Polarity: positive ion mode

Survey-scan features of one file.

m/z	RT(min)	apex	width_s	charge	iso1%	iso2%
141.966	1.80	5.6e1	25	-	-	-
556.154	1.80	3.5e1	3	-	-	-
278.579	1.80	2.0e1	4	-	-	-
515.138	1.80	1.8e1	2	-	-	-
130.978	1.80	1.2e1	6	-	-	-
816.316	1.81	3.3e1	3	-	-	-
697.099	1.81	1.8e1	5	-	-	-
128.954	1.82	1.3e1	6	-	-	-
257.574	1.82	9.1e0	4	-	-	-
102.092	1.83	1.2e1	4	-	-	-
129.024	1.84	9.1e0	5	-	-	-
188.097	1.84	8.1e0	5	-	-	-
230.168	1.85	1.3e1	8	-	-	-
213.990	1.86	3.2e1	4	-	-	-
119.053	1.86	3.0e1	4	-	-	-
304.151	1.86	1.6e1	5	-	-	-
145.021	1.86	1.5e1	8	-	-	-
104.108	1.86	1.1e1	9	-	-	-
538.138	1.87	4.2e1	4	-	-	-
275.029	1.87	3.3e1	3	-	-	-
308.591	1.87	2.1e1	3	-	-	-
525.212	1.87	1.6e1	5	-	-	-
130.969	1.87	1.1e1	5	-	-	-
668.092	1.87	1.0e1	4	-	-	-
166.068	1.88	5.6e1	5	-	-	-
666.082	1.88	4.1e1	4	-	-	-
219.147	1.88	3.6e1	4	-	-	-
298.577	1.88	3.1e1	4	-	-	-
158.963	1.88	1.7e1	5	-	-	-
145.053	1.88	8.3e0	4	-	-	-
205.039	1.89	3.8e1	5	-	-	-
279.117	1.89	1.6e1	5	-	-	-
830.320	1.89	1.6e1	4	-	-	-
486.113	1.89	1.6e1	3	-	-	-
269.175	1.89	5.3e1	5	-	-	-
152.069	1.89	2.8e1	5	-	-	-
113.971	1.89	2.7e1	6	-	-	-
221.101	1.89	2.7e1	5	-	-	-
189.967	1.89	2.7e1	4	-	-	-
290.146	1.89	1.8e1	5	-	-	-
104.116	1.89	9.1e0	5	-	-	-
159.034	1.90	2.5e1	4	-	-	-
259.050	1.90	2.4e1	3	-	-	-
189.128	1.91	2.8e1	3	-	-	-
233.151	1.92	2.6e1	3	-	-	-
157.051	1.92	8.5e0	4	-	-	-
169.019	1.94	3.9e1	6	-	-	-
474.226	1.94	1.3e1	4	-	-	-
260.169	1.96	5.0e1	3	-	-	-
276.002	1.96	9.1e0	3	-	-	-
121.071	1.97	3.8e1	3	-	-	-
411.019	1.98	2.3e1	3	-	-	-
141.970	2.00	5.6e1	7	-	-	-
219.145	2.00	4.5e1	4	-	-	-
916.347	2.00	2.2e1	3	-	-	-
116.076	2.03	5.0e1	5	-	-	-
288.214	2.04	2.6e1	4	-	-	-
474.236	2.04	2.2e1	4	-	-	-
322.087	2.04	1.3e1	3	-	-	-
186.088	2.05	1.6e1	5	-	-	-
276.162	2.06	8.7e0	5	-	-	-
129.110	2.07	8.1e0	5	-	-	-
259.086	2.08	1.2e1	5	-	-	-
171.034	2.09	9.1e0	3	-	-	-
201.131	2.09	9.1e0	2	-	-	-
241.168	2.11	3.3e1	7	-	-	-
335.183	2.11	2.1e1	3	-	-	-
215.142	2.12	1.0e1	4	-	-	-
120.088	2.14	1.1e1	8	-	-	-
112.965	2.14	9.1e0	8	-	-	-
158.968	2.16	3.5e1	5	-	-	-
145.055	2.17	2.0e1	4	-	-	-
366.137	2.17	1.4e1	3	-	-	-
185.984	2.18	1.4e1	5	-	-	-
148.068	2.19	1.2e1	3	-	-	-
113.969	2.20	4.7e1	15	-	-	-
166.094	2.21	1.3e1	3	-	-	-
128.956	2.22	2.1e1	8	-	-	-
201.018	2.24	1.5e1	7	-	-	-
464.106	2.24	1.4e1	2	-	-	-
160.083	2.26	2.7e1	3	-	-	-
120.083	2.26	1.3e1	3	-	-	-
111.024	2.26	1.2e1	9	-	-	-
335.143	2.27	4.4e1	4	-	-	-
166.086	2.27	1.5e1	4	-	-	-
182.082	2.27	1.3e1	4	-	-	-
130.972	2.28	2.1e1	7	-	-	-
330.134	2.28	1.5e1	4	-	-	-
293.126	2.29	2.2e1	4	-	-	-
109.034	2.30	2.0e1	3	-	-	-
141.060	2.31	1.4e1	7	-	-	-
347.203	2.31	1.3e1	4	-	-	-
189.131	2.32	5.2e1	3	-	-	-
142.970	2.33	8.1e0	2	-	-	-
130.968	2.34	2.3e1	4	-	-	-
275.115	2.35	2.1e1	4	-	-	-
114.974	2.37	9.1e0	10	-	-	-
113.970	2.38	5.2e1	48	-	-	-
114.982	2.38	9.1e0	9	-	-	-
120.084	2.39	1.1e1	3	-	-	-
575.262	2.40	1.0e1	4	-	-	-
116.077	2.40	9.1e0	4	-	-	-
305.138	2.41	5.2e1	3	-	-	-
179.055	2.41	4.7e1	8	-	-	-
328.205	2.41	4.2e1	3	-	-	-
130.972	2.41	2.2e1	5	-	-	-
321.103	2.42	5.8e1	3	-	-	-
121.091	2.42	3.0e1	3	-	-	-
162.028	2.42	2.3e1	8	-	-	-
185.995	2.42	1.2e1	4	-	-	-
127.046	2.42	9.1e0	4	-	-	-
155.006	2.45	2.4e1	13	-	-	-
390.197	2.46	1.7e1	4	-	-	-
343.212	2.47	1.5e1	3	-	-	-
380.160	2.49	1.1e1	5	-	-	-
291.961	2.50	1.2e1	3	-	-	-
131.054	2.55	5.8e1	3	-	-	-
103.061	2.55	3.6e1	3	-	-	-
435.175	2.55	2.1e1	6	-	-	-
107.050	2.55	1.1e1	5	-	-	-
188.046	2.57	4.3e1	3	-	-	-
137.065	2.59	5.7e1	3	-	-	-
379.178	2.59	3.8e1	4	-	-	-
111.021	2.59	1.4e1	3	-	-	-
344.097	2.60	4.4e1	2	-	-	-
158.970	2.60	4.2e1	15	-	-	-
745.378	2.61	4.2e1	4	-	-	-
221.089	2.62	2.4e1	3	-	-	-
215.150	2.62	1.5e1	4	-	-	-
182.986	2.62	8.5e0	3	-	-	-
128.959	2.63	2.6e1	11	-	-	-
113.972	2.65	4.9e1	3	-	-	-
137.030	2.65	2.4e1	4	-	-	-
261.053	2.66	5.4e1	4	-	-	-
382.182	2.66	4.3e1	2	-	-	-
123.045	2.67	2.2e1	4	-	-	-
165.058	2.68	3.6e1	5	-	-	-
332.199	2.68	1.2e1	3	-	-	-
492.155	2.70	2.0e1	4	-	-	-
423.190	2.71	1.5e1	4	-	-	-
309.096	2.71	1.4e1	3	-	-	-
304.198	2.71	2.3e1	3	-	-	-
360.216	2.73	1.6e1	3	-	-	-
531.196	2.75	1.7e1	3	-	-	-
246.154	2.76	3.5e1	3	-	-	-
158.085	2.76	3.1e1	6	-	-	-
201.023	2.76	1.0e1	6	-	-	-
158.091	2.77	2.1e1	6	-	-	-
111.021	2.77	1.5e1	6	-	-	-
102.095	2.77	2.5e1	11	-	-	-
159.037	2.78	3.9e1	5	-	-	-
343.221	2.78	1.2e1	2	-	-	-
185.135	2.78	1.2e1	2	-	-	-
422.173	2.79	3.4e1	5	-	-	-
155.009	2.79	2.2e1	6	-	-	-
156.074	2.81	1.4e1	2	-	-	-
145.936	2.82	8.3e0	3	-	-	-
185.993	2.84	1.2e1	4	-	-	-
254.099	2.85	3.0e1	3	-	-	-
132.106	2.86	2.1e1	3	-	-	-
186.963	2.88	2.1e1	6	-	-	-
379.156	2.89	1.6e1	4	-	-	-
231.180	2.90	5.5e1	3	-	-	-
235.155	2.90	5.2e1	3	-	-	-
102.098	2.90	2.5e1	13	-	-	-
363.183	2.91	4.7e1	4	-	-	-
360.228	2.91	3.8e1	2	-	-	-
344.199	2.91	2.2e1	3	-	-	-
363.172	2.92	4.9e1	5	-	-	-
128.958	2.92	3.1e1	12	-	-	-
107.075	2.92	9.4e0	5	-	-	-
168.069	2.93	3.2e1	3	-	-	-
614.229	2.93	1.5e1	3	-	-	-
112.021	2.97	1.1e1	4	-	-	-
320.196	3.01	1.9e1	3	-	-	-
186.965	3.02	1.9e1	5	-	-	-
468.179	3.03	1.6e1	5	-	-	-
363.169	3.04	1.4e1	6	-	-	-
136.065	3.04	9.1e0	4	-	-	-
113.971	3.05	5.1e1	21	-	-	-
321.130	3.05	1.1e1	4	-	-	-
114.974	3.05	8.8e0	4	-	-	-
155.009	3.08	2.0e1	5	-	-	-
158.013	3.09	1.1e1	3	-	-	-
236.157	3.10	2.1e1	3	-	-	-
406.066	3.11	1.5e1	2	-	-	-
758.205	3.12	2.8e1	6	-	-	-
265.165	3.13	4.9e1	3	-	-	-
157.096	3.13	2.2e1	5	-	-	-
501.156	3.14	1.5e1	4	-	-	-
702.184	3.15	2.2e1	3	-	-	-
110.025	3.15	9.3e0	6	-	-	-
107.079	3.16	8.6e0	5	-	-	-
143.966	3.19	9.1e0	9	-	-	-
206.110	3.20	5.5e1	3	-	-	-
146.067	3.20	3.5e1	2	-	-	-
192.075	3.20	2.5e1	3	-	-	-
209.101	3.20	1.9e1	3	-	-	-
326.209	3.21	1.1e1	5	-	-	-
207.075	3.22	4.4e1	3	-	-	-
140.055	3.22	2.8e1	3	-	-	-
407.143	3.22	2.3e1	2	-	-	-
165.060	3.23	2.6e1	3	-	-	-
743.207	3.24	2.6e1	4	-	-	-
237.134	3.25	5.5e1	3	-	-	-
166.090	3.26	1.7e1	4	-	-	-
107.073	3.26	8.1e0	5	-	-	-
128.955	3.26	2.3e1	6	-	-	-
167.074	3.27	2.1e1	5	-	-	-
259.117	3.27	1.7e1	3	-	-	-
728.227	3.28	2.6e1	4	-	-	-
623.149	3.28	1.1e1	4	-	-	-
128.958	3.29	3.0e1	14	-	-	-
402.251	3.31	9.1e0	3	-	-	-
513.062	3.31	3.7e1	4	-	-	-
195.073	3.31	2.4e1	3	-	-	-
171.072	3.32	4.6e1	4	-	-	-
130.971	3.32	2.2e1	6	-	-	-
186.964	3.32	2.0e1	4	-	-	-
237.079	3.32	1.3e1	5	-	-	-
158.005	3.32	9.1e0	3	-	-	-
155.003	3.33	2.5e1	4	-	-	-
265.159	3.34	5.1e1	4	-	-	-
182.984	3.36	1.3e1	5	-	-	-
201.014	3.36	1.3e1	5	-	-	-
581.169	3.37	4.3e1	6	-	-	-
916.262	3.37	2.8e1	4	-	-	-
145.094	3.37	2.4e1	3	-	-	-
582.163	3.37	1.2e1	6	-	-	-
114.096	3.38	2.6e1	2	-	-	-
100.513	3.39	9.1e0	4	-	-	-
389.253	3.40	3.0e1	3	-	-	-
743.231	3.40	2.9e1	4	-	-	-
600.182	3.40	2.5e1	4	-	-	-
107.075	3.40	1.0e1	5	-	-	-
568.125	3.41	1.9e1	5	-	-	-
102.093	3.42	1.4e1	5	-	-	-
139.974	3.42	9.4e0	2	-	-	-
259.119	3.43	4.5e1	4	-	-	-
503.232	3.44	2.8e1	3	-	-	-
185.987	3.44	1.9e1	4	-	-	-
693.089	3.46	3.3e1	3	-	-	-
115.971	3.48	1.1e1	8	-	-	-
262.125	3.48	2.0e1	3	-	-	-
113.971	3.49	5.0e1	12	-	-	-
158.969	3.49	4.4e1	18	-	-	-
583.175	3.50	3.5e1	3	-	-	-
110.023	3.50	1.2e1	3	-	-	-
111.025	3.51	2.3e1	32	-	-	-
653.142	3.53	8.1e0	5	-	-	-
130.162	3.54	1.0e1	3	-	-	-
127.081	3.55	5.6e1	3	-	-	-
594.812	3.55	4.4e1	2	1	26	-
530.259	3.55	1.2e1	3	-	-	-
377.189	3.57	3.1e1	3	-	-	-
437.185	3.58	3.1e1	5	-	-	-
102.096	3.58	2.3e1	22	-	-	-
147.051	3.59	1.4e1	4	-	-	-
607.613	3.59	5.7e1	3	-	-	-
530.283	3.59	1.3e1	4	-	-	-
614.147	3.60	4.5e1	3	-	-	-
597.167	3.60	4.2e1	4	1	35	-
1217.228	3.60	2.2e1	2	-	-	-
544.035	3.60	9.1e0	4	-	-	-
615.175	3.61	1.6e1	3	-	-	-
675.109	3.61	8.3e0	4	-	-	-
427.164	3.62	3.8e1	3	-	-	-
130.164	3.63	2.4e1	3	-	-	-
155.011	3.64	2.4e1	7	-	-	-
501.146	3.64	1.4e1	6	-	-	-
444.221	3.66	5.3e1	3	-	-	-
130.978	3.66	1.4e1	5	-	-	-
182.987	3.67	1.6e1	7	-	-	-
212.171	3.68	3.0e1	3	-	-	-
452.188	3.68	2.1e1	3	-	-	-
671.206	3.68	1.8e1	3	-	-	-
155.007	3.69	3.0e1	5	-	-	-
479.095	3.69	1.7e1	4	-	-	-
409.223	3.69	9.1e0	5	-	-	-
655.205	3.70	4.2e1	3	-	-	-
147.053	3.70	3.8e1	3	-	-	-
359.242	3.70	1.8e1	3	-	-	-
112.021	3.70	1.1e1	2	-	-	-
644.293	3.70	1.1e1	5	-	-	-
158.969	3.71	4.8e1	15	-	-	-
128.959	3.73	3.0e1	15	-	-	-
158.009	3.73	1.2e1	3	-	-	-
111.026	3.74	2.2e1	6	-	-	-
186.960	3.74	1.1e1	4	-	-	-
111.022	3.75	2.2e1	7	-	-	-
155.011	3.75	1.7e1	4	-	-	-
410.176	3.75	1.5e1	4	-	-	-
195.074	3.75	1.1e1	4	-	-	-
743.211	3.76	4.3e1	4	-	-	-
607.610	3.79	5.8e1	5	-	-	-
583.689	3.79	4.8e1	4	-	-	-
581.725	3.80	5.7e1	5	-	-	-
583.397	3.80	5.5e1	4	-	-	-
423.194	3.80	5.2e1	3	-	-	-
680.091	3.80	4.3e1	4	-	-	-
1217.232	3.80	3.5e1	3	-	-	-
582.565	3.80	2.8e1	6	-	-	-
1219.226	3.80	1.4e1	3	-	-	-
601.123	3.80	9.1e0	2	-	-	-
582.383	3.81	4.8e1	4	-	-	-
1183.292	3.81	3.3e1	5	-	-	-
636.083	3.81	1.9e1	5	-	-	-
318.039	3.81	1.9e1	3	-	-	-
1194.303	3.81	1.8e1	4	1	39	-
724.077	3.81	1.5e1	4	-	-	-
407.177	3.82	4.0e1	8	-	-	-
318.214	3.82	2.3e1	3	-	-	-
177.065	3.82	1.7e1	4	-	-	-
259.118	3.82	9.9e0	3	-	-	-
141.964	3.83	5.5e1	5	-	-	-
113.967	3.83	3.1e1	4	-	-	-
409.199	3.85	4.4e1	3	-	-	-
680.074	3.85	4.4e1	2	-	-	-
473.267	3.85	3.5e1	4	-	-	-
338.559	3.85	3.0e1	4	-	-	-
461.111	3.85	1.9e1	3	-	-	-
1193.301	3.86	1.7e1	3	-	-	-
1741.483	3.86	4.9e1	4	-	-	-
600.628	3.86	2.4e1	3	-	-	-
1198.237	3.88	3.8e1	2	-	-	-
1183.249	3.89	5.5e1	2	-	-	-
593.132	3.89	2.9e1	5	-	-	-
592.627	3.89	2.2e1	4	-	-	-
675.101	3.89	1.2e1	4	-	-	-
102.097	3.91	1.6e1	5	-	-	-
1276.268	3.92	4.7e1	3	-	-	-
615.152	3.92	3.9e1	5	-	-	-
1833.515	3.92	3.4e1	2	-	-	-
614.421	3.92	2.8e1	4	-	-	-
349.148	3.92	2.7e1	5	-	-	-
773.230	3.92	1.0e1	4	-	-	-
447.108	3.93	4.3e1	3	-	-	-
627.167	3.93	4.1e1	3	-	-	-
516.161	3.94	3.7e1	3	-	-	-
787.225	3.96	3.8e1	5	1	50	-
640.291	3.97	4.7e1	4	-	-	-
349.157	3.97	3.2e1	6	-	-	-
128.956	3.98	2.5e1	3	-	-	-
158.967	4.00	4.2e1	12	-	-	-
113.970	4.01	5.4e1	6	-	-	-
130.970	4.01	1.7e1	5	-	-	-
155.082	4.02	9.1e0	3	-	-	-
191.151	4.03	4.9e1	4	-	-	-
128.960	4.03	2.1e1	5	-	-	-
173.145	4.03	1.6e1	2	-	-	-
177.057	4.03	1.3e1	3	-	-	-
111.024	4.03	2.4e1	6	-	-	-
618.083	4.04	5.3e1	2	-	-	-
665.097	4.04	4.2e1	4	-	-	-
331.067	4.04	1.4e1	4	-	-	-
433.137	4.05	1.7e1	5	-	-	-
445.126	4.06	3.7e1	5	-	-	-
1975.540	4.06	3.3e1	2	2	195	-
1186.265	4.06	1.3e1	3	-	-	-
619.077	4.07	2.4e1	4	-	-	-
926.219	4.07	1.6e1	3	-	-	-
478.579	4.08	1.2e1	4	-	-	-
1297.246	4.08	3.3e1	2	-	-	-
439.009	4.09	1.5e1	4	-	-	-
293.075	4.10	4.8e1	4	-	-	-
581.171	4.10	4.6e1	3	-	-	-
102.095	4.10	1.7e1	10	-	-	-
102.098	4.14	2.0e1	5	-	-	-
691.672	4.14	1.5e1	3	-	-	-
587.157	4.15	5.8e1	5	-	-	-
664.087	4.15	3.6e1	2	-	-	-
665.091	4.15	2.7e1	2	-	-	-
1185.257	4.15	2.7e1	4	-	-	-
592.621	4.16	4.0e1	3	-	-	-
1151.297	4.16	3.3e1	5	-	-	-
331.058	4.16	1.3e1	3	-	-	-
1184.229	4.17	3.6e1	5	-	-	-
610.280	4.18	4.2e1	8	-	-	-
303.150	4.18	2.3e1	4	-	-	-
569.945	4.18	1.1e1	3	-	-	-
155.078	4.19	1.8e1	4	-	-	-
128.959	4.21	1.8e1	6	-	-	-
588.137	4.21	1.2e1	4	-	-	-
186.966	4.22	1.3e1	13	-	-	-
610.273	4.23	4.7e1	3	-	-	-
655.203	4.23	4.5e1	2	-	-	-
493.138	4.23	2.6e1	5	-	-	-
201.016	4.24	1.3e1	3	-	-	-
158.969	4.25	3.6e1	10	-	-	-
182.990	4.26	1.1e1	4	-	-	-
129.130	4.26	1.1e1	2	-	-	-
1189.337	4.28	4.6e1	3	-	-	-
1213.300	4.28	2.0e1	4	-	-	-
1837.403	4.29	4.2e1	3	-	-	-
1211.316	4.29	3.5e1	2	-	-	-
1785.492	4.29	2.4e1	3	-	-	-
601.301	4.29	1.8e1	2	-	-	-
552.325	4.30	5.6e1	2	-	-	-
633.130	4.30	3.4e1	6	-	-	-
638.270	4.30	1.1e1	3	-	-	-
